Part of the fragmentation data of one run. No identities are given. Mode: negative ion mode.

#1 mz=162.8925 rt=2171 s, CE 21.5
    mass=64.9776, height=1
    mass=118.9914, height=4
    mass=119.0488, height=4
    mass=162.8926, height=100

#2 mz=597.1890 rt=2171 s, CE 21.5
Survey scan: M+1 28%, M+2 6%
    mass=100.9323, height=22
    mass=112.9844, height=17
    mass=115.9194, height=53
    mass=122.8604, height=3
    mass=158.9745, height=100
    mass=169.0677, height=3
    mass=169.8790, height=3
    mass=173.8603, height=3
    mass=197.0047, height=3

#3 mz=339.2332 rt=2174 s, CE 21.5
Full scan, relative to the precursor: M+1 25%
    mass=163.1116, height=4
    mass=339.2331, height=100

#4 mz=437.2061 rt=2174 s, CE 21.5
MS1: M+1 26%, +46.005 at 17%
    mass=68.9942, height=10
    mass=70.9744, height=2
    mass=112.9843, height=100

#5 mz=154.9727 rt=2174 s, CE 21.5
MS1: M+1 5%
    mass=58.9900, height=12
    mass=60.9856, height=29
    mass=68.9943, height=20
    mass=83.0487, height=1
    mass=101.0371, height=2
    mass=111.0438, height=1
    mass=111.0803, height=2
    mass=112.9843, height=100
    mass=154.9730, height=3

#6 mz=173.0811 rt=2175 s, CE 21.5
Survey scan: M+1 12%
    mass=57.0329, height=3
    mass=59.0122, height=9
    mass=71.0379, height=3
    mass=76.9572, height=4
    mass=78.9531, height=10
    mass=111.0801, height=49
    mass=112.9844, height=15
    mass=119.0043, height=3
    mass=127.1113, height=9
    mass=129.0908, height=5
    mass=155.8861, height=3
    mass=156.8933, height=7
    mass=173.0810, height=100

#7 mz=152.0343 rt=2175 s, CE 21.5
    mass=71.0422, height=4
    mass=71.0474, height=8
    mass=71.0508, height=6
    mass=81.0327, height=3
    mass=122.0363, height=3
    mass=152.0343, height=100

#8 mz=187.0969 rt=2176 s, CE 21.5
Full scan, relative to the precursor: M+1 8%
    mass=59.0123, height=3
    mass=75.0076, height=2
    mass=99.9243, height=6
    mass=100.9321, height=3
    mass=101.9990, height=2
    mass=112.9842, height=2
    mass=115.9194, height=3
    mass=116.9276, height=3
    mass=124.1258, height=2
    mass=125.0959, height=48
    mass=126.0988, height=2
    mass=141.1271, height=2
    mass=142.8973, height=18
    mass=143.0704, height=2
    mass=143.8978, height=20
    mass=158.8922, height=24
    mass=159.8930, height=34
    mass=169.0857, height=2
    mass=187.0970, height=100

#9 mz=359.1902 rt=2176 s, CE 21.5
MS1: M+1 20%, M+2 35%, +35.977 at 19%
    mass=55.8920, height=10
    mass=69.9994, height=100
    mass=72.0241, height=9
    mass=112.9841, height=23
    mass=146.9038, height=9
    mass=233.1664, height=49
    mass=295.1823, height=21

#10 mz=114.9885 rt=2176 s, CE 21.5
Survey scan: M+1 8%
    mass=68.9943, height=100
    mass=71.0123, height=9
    mass=71.0487, height=6
    mass=77.9201, height=3
    mass=97.9295, height=6
    mass=99.9244, height=27
    mass=114.9883, height=6

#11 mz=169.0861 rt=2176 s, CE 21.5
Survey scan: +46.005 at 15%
    mass=50.9613, height=4
    mass=71.0487, height=12
    mass=77.9622, height=5
    mass=93.9993, height=4
    mass=97.0644, height=7
    mass=99.0555, height=4
    mass=99.9381, height=4
    mass=125.0595, height=13
    mass=125.0959, height=100
    mass=169.0862, height=43

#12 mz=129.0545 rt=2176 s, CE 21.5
    mass=61.9868, height=44
    mass=85.0278, height=100
    mass=129.0546, height=33

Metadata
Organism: Solanum lycopersicum
Instrument: Thermo Q Exactive Plus Orbitrap
Strain: Moneymaker
Method: C30 reversed phase, negative mode
Treatment: control (no waterlogging)
Extract: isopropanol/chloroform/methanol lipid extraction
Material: roots
Run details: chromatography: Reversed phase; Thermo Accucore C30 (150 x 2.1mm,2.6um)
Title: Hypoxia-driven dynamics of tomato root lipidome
